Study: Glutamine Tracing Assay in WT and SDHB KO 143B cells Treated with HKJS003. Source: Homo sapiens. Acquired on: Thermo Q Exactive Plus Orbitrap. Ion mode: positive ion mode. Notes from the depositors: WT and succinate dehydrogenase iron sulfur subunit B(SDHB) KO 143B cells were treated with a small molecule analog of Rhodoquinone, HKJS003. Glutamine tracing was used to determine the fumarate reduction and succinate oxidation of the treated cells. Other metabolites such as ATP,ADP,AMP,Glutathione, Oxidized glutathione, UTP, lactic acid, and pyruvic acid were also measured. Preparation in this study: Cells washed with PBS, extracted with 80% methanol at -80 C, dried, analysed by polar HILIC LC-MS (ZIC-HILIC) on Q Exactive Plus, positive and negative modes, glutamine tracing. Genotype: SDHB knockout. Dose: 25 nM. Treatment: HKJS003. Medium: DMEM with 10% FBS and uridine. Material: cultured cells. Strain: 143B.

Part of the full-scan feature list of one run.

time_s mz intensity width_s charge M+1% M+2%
362 140.047 3.9e4 9 - - -
362 174.113 3.6e4 31 - - -
362 246.152 2.7e4 17 - - -
362 180.102 2.5e4 29 - - -
364 113.048 1.7e5 6 - - -
364 271.133 8.0e4 15 - - -
364 222.112 4.8e4 30 - - -
364 337.144 3.7e4 30 - - -
364 232.017 2.9e4 9 - - -
365 119.016 5.8e4 12 - - -
365 234.185 3.1e4 9 - - -
365 293.115 2.7e4 12 - - -
365 377.326 2.4e4 20 - - -
367 138.055 2.9e5 16 - - -
367 137.082 3.5e4 25 - - -
367 220.118 2.6e4 23 - - -
367 439.382 2.3e4 15 - - -
368 244.093 4.2e5 15 1 9 -
368 113.048 2.1e5 10 - - -
368 282.049 1.2e5 16 - - -
368 237.087 6.4e4 20 - - -
368 322.187 5.9e4 22 - - -
368 149.082 2.5e4 13 - - -
368 168.069 2.1e4 10 - - -
370 178.087 1.5e5 20 - - -
370 267.072 1.1e5 16 - - -
370 228.098 1.1e5 16 - - -
370 245.090 8.9e4 13 - - -
370 198.017 4.9e4 26 - - -
370 288.057 4.0e4 15 - - -
370 610.184 3.4e4 32 - - -
370 255.195 3.3e4 26 - - -
370 223.169 2.8e4 15 - - -
370 477.163 2.7e4 7 - - -
370 142.098 2.6e4 22 - - -
370 105.070 2.3e4 17 - - -
371 157.061 1.2e5 15 - - -
371 74.100 7.4e4 28 - - -
371 150.077 6.5e4 26 - - -
371 205.118 5.8e4 12 - - -
371 184.072 5.7e4 12 - - -
371 168.066 4.0e4 42 - - -
371 289.274 3.8e4 26 - - -
371 200.165 3.3e4 16 - - -
371 115.095 3.2e4 39 - - -
371 283.046 3.0e4 9 - - -
371 264.125 2.5e4 19 - - -
371 127.073 2.1e4 7 - - -
371 313.108 2.1e4 12 - - -
372 170.118 2.3e5 15 - - -
372 122.007 5.6e4 22 - - -
372 301.142 4.3e4 17 - - -
372 400.887 3.8e4 28 - - -
372 152.107 3.6e4 28 - - -
372 658.510 3.6e4 35 - - -
372 417.377 3.1e4 13 - - -
372 760.585 3.0e4 7 - - -
372 212.129 2.6e4 12 - - -
372 169.097 2.5e4 19 - - -
372 186.004 2.2e4 9 - - -
374 105.045 8.3e4 19 - - -
374 560.471 6.3e4 56 - - -
374 226.012 4.5e4 16 - - -
374 296.052 3.9e4 19 - - -
374 166.123 3.0e4 9 - - -
374 94.046 3.0e4 19 - - -
374 274.910 2.5e4 15 - - -
374 196.133 2.5e4 12 - - -
375 144.928 3.1e5 22 - - -
375 182.048 1.7e5 17 - - -
375 199.015 1.1e5 48 - - -
375 78.956 7.0e4 28 - - -
375 168.077 4.8e4 36 - - -
375 283.130 4.4e4 16 - - -
375 120.973 3.9e4 15 - - -
375 140.959 3.9e4 17 - - -
375 113.060 3.7e4 22 - - -
375 89.060 3.5e4 29 - - -
375 468.390 2.8e4 12 - - -
375 112.040 2.1e4 12 - - -
377 122.072 1.2e5 88 - - -
377 212.033 7.6e4 23 - - -
377 188.105 7.0e4 22 - - -
377 234.918 5.6e4 19 - - -
377 101.071 5.6e4 111 - - -
377 186.944 4.6e4 17 - - -
377 160.901 4.6e4 23 - - -
377 146.027 4.4e4 28 - - -
377 166.975 3.9e4 25 - - -
377 367.144 3.4e4 12 - - -
378 89.071 5.2e4 48 - - -
378 162.113 4.6e4 10 - - -
378 97.992 4.4e4 28 - - -
378 184.920 3.1e4 16 - - -
378 252.025 3.0e4 17 - - -
378 89.073 2.3e4 12 - - -
380 204.134 3.5e5 16 1 15 -
380 187.108 2.7e5 25 1 15 -
380 193.122 8.9e4 22 - - -
380 238.012 6.9e4 20 - - -
